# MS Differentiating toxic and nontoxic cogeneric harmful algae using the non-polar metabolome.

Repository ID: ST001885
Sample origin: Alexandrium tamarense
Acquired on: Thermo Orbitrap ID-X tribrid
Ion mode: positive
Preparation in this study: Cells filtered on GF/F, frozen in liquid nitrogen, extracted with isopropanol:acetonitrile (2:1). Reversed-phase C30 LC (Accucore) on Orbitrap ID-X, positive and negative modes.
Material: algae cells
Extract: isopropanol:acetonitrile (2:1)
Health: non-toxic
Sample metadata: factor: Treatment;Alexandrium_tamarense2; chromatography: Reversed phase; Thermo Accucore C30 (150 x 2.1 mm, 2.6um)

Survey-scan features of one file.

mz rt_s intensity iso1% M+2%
778.547 250 1.4e6 43 -
629.475 250 7.1e5 - -
1321.956 250 6.6e5 102 57
595.472 250 5.7e5 - -
790.539 251 1.1e6 42 -
930.646 251 1.9e6 67 20
1014.739 251 1.1e6 56 24
764.625 251 1.0e6 46 -
800.529 251 9.5e5 74 22
425.447 252 4.9e6 - -
628.494 252 3.6e6 39 -
1000.724 252 1.6e6 72 22
958.677 252 1.1e6 65 31
607.433 252 6.3e5 - -
602.478 253 2.1e6 42 -
512.551 253 1.7e6 34 -
526.567 253 1.2e6 41 -
826.619 253 5.8e5 54 -
633.449 253 5.8e5 56 -
766.583 253 1.5e6 44 -
780.596 253 8.1e5 48 -
602.514 253 6.2e5 - -
635.465 254 3.7e6 49 -
764.544 254 1.7e6 36 -
560.467 254 1.1e6 35 -
576.499 254 2.3e6 39 -
658.541 254 2.1e6 50 13
613.483 254 1.7e6 - -
558.488 254 8.0e5 47 -
287.201 254 6.2e5 - -
664.551 254 5.7e5 50 -
636.520 255 2.0e6 42 -
1297.956 255 1.1e6 87 45
790.640 255 5.8e5 - -
632.516 255 2.5e6 14 -
714.588 256 2.5e6 43 10
632.525 256 2.0e6 - -
587.467 256 1.6e6 - -
701.454 256 1.5e6 63 21
451.462 256 9.2e5 - -
625.552 256 8.2e5 58 -
569.457 256 8.1e5 - -
335.258 256 4.5e6 22 -
609.449 256 4.1e6 37 10
645.488 256 3.3e6 48 18
802.619 256 2.8e6 46 24
784.630 256 1.8e6 55 18
653.475 256 1.5e6 50 -
638.608 256 1.5e6 48 -
285.242 256 1.0e6 29 -
919.558 256 9.9e5 57 -
173.449 256 9.8e5 - -
700.551 256 9.3e5 - -
311.237 256 9.2e5 - -
1343.016 256 7.4e5 102 43
591.498 256 7.3e5 - -
638.515 256 6.9e5 - -
666.640 256 6.4e5 - -
538.556 256 5.8e5 42 -
1347.971 257 4.1e6 104 44
1271.940 257 1.6e6 91 44
798.609 257 8.2e5 74 -
764.619 257 6.6e5 - -
1438.025 257 6.2e5 110 -
728.525 257 5.8e5 53 -
707.536 257 2.7e6 48 -
810.573 257 9.9e5 61 -
924.693 257 7.9e5 59 28
724.532 257 7.4e5 68 -
588.471 257 7.3e5 - -
750.603 257 6.8e5 52 -
633.528 257 6.6e5 30 -
778.560 257 6.3e5 54 -
690.507 258 2.7e6 40 8
768.635 258 2.3e6 50 13
827.600 258 8.0e5 43 -
1352.041 259 1.1e6 63 37
975.638 259 7.6e5 61 -
1214.823 259 5.7e5 75 -
651.567 260 1.6e6 49 -
694.505 260 9.0e5 - -
436.342 260 1.1e6 - -
602.514 260 1.0e6 42 -
478.389 261 1.2e6 35 -
668.619 261 9.7e5 39 -
1397.987 261 6.7e5 76 61
828.635 261 2.5e6 53 -
289.216 261 1.7e6 - -
778.619 261 6.0e5 - -
718.541 262 1.4e6 - -
1402.056 262 1.3e6 103 70
804.577 262 6.6e5 44 -
708.520 262 6.4e5 - -
720.599 262 6.1e5 44 -
534.452 262 1.7e6 33 -
677.583 262 1.5e6 31 -
815.638 262 6.7e5 - -
1448.003 263 4.6e6 84 52
702.567 263 7.1e5 52 -
698.539 263 6.8e5 - -
894.682 264 4.9e6 60 23
1444.051 264 4.1e6 35 -
695.504 264 3.7e6 55 -
1443.048 264 2.7e6 - -
800.619 264 1.3e6 41 -
738.505 264 9.4e5 - -
828.577 264 8.5e5 58 -
719.545 264 8.2e5 - -
762.573 264 7.9e5 43 -
958.677 264 7.8e5 53 -
935.553 264 7.7e5 - -
311.237 264 7.5e5 - -
756.556 264 7.5e5 - -
439.462 264 7.0e5 - -
774.548 264 6.9e5 - -
401.269 264 6.6e5 - -
773.591 264 5.8e5 - -
654.509 264 5.7e5 - -
674.536 264 2.3e6 43 -
814.635 264 1.2e6 - -
715.566 264 1.2e6 52 -
173.448 264 1.2e6 - -
786.603 264 9.7e5 - -
724.960 264 7.0e5 - -
579.510 264 6.3e5 - -
387.289 264 5.8e5 - -
751.470 265 1.6e6 - -
752.473 265 1.4e6 - -
740.543 265 6.6e5 - -
545.456 265 4.3e6 - -
1297.956 265 2.1e6 103 45
592.650 265 1.7e6 53 -
1017.758 265 1.1e6 37 -
960.692 265 1.0e6 70 -
594.509 265 8.8e5 36 -
745.558 265 7.8e5 - -
540.535 265 6.5e5 - -
761.677 266 4.0e6 55 18
1325.003 266 1.5e6 98 50
677.619 266 1.5e6 28 -
1303.021 266 1.5e6 92 34
335.258 266 1.3e6 - -
652.624 266 5.8e5 - -
1002.739 266 1.5e6 86 -
569.435 266 9.7e5 46 -
608.525 267 2.1e6 44 12
1016.755 267 9.5e5 - -
1072.699 267 9.2e5 61 -
635.572 267 8.4e5 61 -
1147.909 267 4.4e6 72 28
766.559 267 4.0e6 46 -
605.525 267 2.1e6 48 -
1174.956 267 1.5e6 82 -
733.645 267 1.4e6 44 -
1180.021 267 1.4e6 90 53
679.491 267 1.1e6 - -
626.536 267 1.0e6 - -
749.533 267 6.3e5 - -
627.507 267 5.9e5 53 -
650.583 267 5.7e5 - -
1171.909 268 1.0e6 91 26
604.530 268 8.4e5 - -
632.525 268 6.1e5 51 -
289.216 269 3.3e6 21 -
771.573 269 1.8e6 43 -
562.483 269 1.7e6 33 -
1098.715 269 9.3e5 56 33
775.549 269 9.2e5 43 -
1202.003 269 6.9e5 71 -
601.423 269 5.9e5 - -
577.519 269 5.9e5 41 -
825.549 269 3.5e6 55 14
685.480 269 1.0e6 53 -
684.556 269 9.9e5 44 -
797.530 269 8.4e5 47 -
606.509 270 3.0e6 37 -
846.609 270 1.7e6 66 25
603.535 270 1.1e6 34 -
639.498 270 1.0e6 55 -
662.535 270 8.6e5 51 -
896.640 270 7.7e5 63 -
851.565 270 7.6e5 56 -
668.525 270 3.7e6 43 -
694.541 270 1.9e6 50 10
592.494 270 1.5e6 49 -
1197.924 270 1.4e6 85 34
1273.955 270 1.1e6 96 34
611.465 270 1.0e6 52 -
922.677 270 9.3e5 64 -
597.449 270 9.1e5 38 -
542.514 270 5.9e5 - -
1224.971 271 1.4e6 91 44
369.352 271 1.2e6 - -
1221.924 271 3.7e6 89 39
640.530 271 3.1e6 46 -
642.509 271 7.0e5 - -
780.577 271 6.8e5 48 -
850.617 272 2.4e6 58 17
651.439 272 2.4e6 47 -
569.456 272 1.1e6 40 -
